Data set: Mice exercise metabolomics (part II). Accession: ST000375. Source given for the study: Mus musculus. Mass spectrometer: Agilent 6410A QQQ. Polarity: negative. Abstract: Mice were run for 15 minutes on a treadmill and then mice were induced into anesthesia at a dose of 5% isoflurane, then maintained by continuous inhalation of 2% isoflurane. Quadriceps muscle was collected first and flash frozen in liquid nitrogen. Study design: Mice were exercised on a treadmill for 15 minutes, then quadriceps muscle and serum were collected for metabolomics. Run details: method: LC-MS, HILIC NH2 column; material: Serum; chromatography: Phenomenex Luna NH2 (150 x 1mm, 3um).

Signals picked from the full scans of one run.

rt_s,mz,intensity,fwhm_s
27,172.958,4.4e3,13
39,285.104,2.4e3,8
54,288.911,2.2e3,34
58,258.923,2.2e3,72
63,285.102,3.4e3,75
84,210.936,3.6e3,7
93,1017.222,2.9e3,10
94,239.061,8.2e3,11
94,867.186,4.1e3,9
94,793.169,3.6e3,9
94,941.206,3.3e3,9
94,719.150,2.7e3,10
95,165.043,7.7e3,10
95,313.079,6.2e3,10
95,223.030,5.8e3,12
95,943.205,4.1e3,9
95,1015.224,2.4e3,11
96,435.289,3.6e3,7
96,297.048,2.8e3,11
98,417.323,5.5e3,7
98,393.279,2.3e3,7
105,176.048,2.6e3,35
105,285.106,2.6e3,9
106,345.094,4.7e3,10
106,388.136,2.8e3,10
106,193.056,2.4e3,80
107,331.111,3.3e3,7
107,339.038,3.0e3,12
107,347.094,2.6e3,10
107,316.069,2.3e3,11
107,330.085,2.2e3,10
108,274.056,5.2e3,9
108,160.844,2.1e3,20
109,325.023,5.7e3,12
109,248.047,3.7e3,14
110,208.937,1.0e4,18
110,210.937,4.4e3,9
110,141.020,3.2e3,18
110,288.911,2.3e3,52
112,966.000,8.4e3,20
113,941.205,8.1e3,10
113,1015.224,7.2e3,11
113,867.187,7.2e3,11
113,1091.241,6.8e3,12
113,1165.259,6.5e3,11
113,1089.243,5.5e3,11
113,793.167,5.5e3,10
113,197.809,4.7e3,37
113,1163.261,4.5e3,11
113,314.081,3.5e3,18
113,719.150,2.9e3,14
119,149.011,2.1e3,20
120,223.030,9.6e3,19
120,59.016,4.2e3,22
121,239.061,1.2e4,17
121,165.042,1.2e4,20
121,283.265,9.4e3,19
121,313.080,8.7e3,20
121,435.289,5.0e3,14
121,393.278,3.8e3,20
121,683.585,3.1e3,13
121,659.539,2.7e3,13
122,417.322,5.7e3,24
122,297.049,3.3e3,20
128,195.812,3.8e3,23
128,199.806,2.2e3,35
144,115.077,2.1e3,38
146,134.895,5.9e3,27
146,258.922,3.7e3,90
146,330.919,2.4e3,91
147,119.036,5.9e3,18
147,966.998,4.4e3,24
147,982.993,3.2e3,17
147,124.007,2.6e3,12
147,143.108,2.3e3,112
147,136.892,2.1e3,28
148,955.973,7.0e4,16
148,996.012,9.9e3,36
148,978.978,9.4e3,18
149,235.182,9.2e3,5
149,271.158,4.9e3,6
150,233.155,2.2e3,4
150,453.183,2.2e3,4
153,790.540,1.2e4,6
153,762.509,4.7e3,5
153,746.513,4.0e3,6
153,774.544,2.8e3,6
153,766.542,2.3e3,7
153,194.908,2.2e3,10
170,154.948,2.1e3,76
177,261.058,5.4e3,75
187,172.959,4.4e3,61
192,312.909,2.1e3,74
193,248.045,2.3e3,17
195,210.933,3.4e3,72
195,263.055,2.4e3,60
198,265.149,2.3e3,10
199,207.070,1.3e4,73
199,195.812,2.1e3,70
200,325.187,3.1e3,8
200,286.913,2.1e3,52
204,193.055,2.5e3,60
205,285.101,3.8e3,73
207,311.169,2.4e3,11
215,172.960,3.8e3,14
216,175.044,1.5e4,68
218,248.973,8.3e3,76
221,247.042,1.5e4,66
223,283.265,2.2e4,10
224,208.935,6.9e3,73
224,232.925,3.3e3,70
225,171.139,2.1e3,106
234,982.993,3.2e3,5
234,997.016,2.7e3,3
238,255.234,1.7e4,14
240,263.056,2.1e3,120
249,248.974,7.9e3,244
257,134.896,2.5e3,251
259,193.055,2.6e3,131
260,227.203,2.5e3,22
273,261.059,4.6e3,36
286,207.071,1.3e4,251
303,261.058,4.5e3,206
306,176.046,2.2e3,77
320,208.936,8.1e3,251
324,274.053,2.1e3,116
325,249.038,6.9e3,251
331,248.045,2.5e3,126
332,197.809,2.4e3,121
344,171.140,2.1e3,167
358,157.125,3.5e3,251
358,274.054,2.2e3,23
367,197.809,2.4e3,66
375,247.042,1.6e4,251
375,274.052,2.1e3,28
376,208.073,2.1e3,216
378,258.922,3.1e3,70
389,143.109,3.7e3,28
395,176.046,2.3e3,169
421,193.055,2.3e3,119
422,285.102,3.8e3,254
423,154.948,2.3e3,226
436,175.044,1.8e4,251
439,172.959,4.5e3,251
440,115.078,2.7e3,14
443,171.140,2.1e3,61
454,258.922,2.7e3,57
456,248.045,2.3e3,29
470,195.812,2.3e3,251
474,274.053,2.1e3,92
475,286.913,2.7e3,254
476,982.019,3.0e3,130
480,210.933,3.7e3,241
481,232.926,4.0e3,251
482,197.809,2.5e3,61
482,176.046,2.3e3,6
483,980.017,7.6e4,71
483,955.972,4.3e4,71
483,966.001,6.1e3,95
484,805.988,3.6e4,3
488,255.242,6.7e3,12
489,248.982,7.3e3,12
489,274.059,2.3e3,10
489,258.930,2.2e3,12
490,261.064,4.5e3,8
491,134.903,2.1e3,12
491,248.050,2.1e3,8
492,157.132,2.8e3,12
493,175.051,1.5e4,12
494,249.046,6.2e3,12
494,193.061,2.2e3,10
495,247.048,1.6e4,10
496,172.966,4.0e3,12
496,283.273,3.1e3,12
499,955.972,2.3e4,174
499,957.970,7.9e3,147
500,207.071,1.1e4,143
501,285.102,3.0e3,150
502,283.265,3.6e3,177
502,286.912,2.6e3,17
503,134.896,2.4e3,20
505,283.267,3.1e3,14
515,255.234,7.0e3,220
518,286.915,2.5e3,8
518,193.056,2.2e3,83
526,157.124,2.7e3,80
546,232.926,4.1e3,49
559,248.974,7.3e3,260
565,345.090,2.4e3,262
565,330.921,2.3e3,33
565,263.056,2.2e3,56
566,247.042,2.1e4,294
566,258.922,4.5e3,18
567,312.909,2.5e3,39
569,261.058,5.3e3,155
569,274.053,3.3e3,296
581,157.126,2.5e3,10
587,193.055,2.1e3,45
591,980.016,7.3e4,329
591,157.124,2.5e3,238
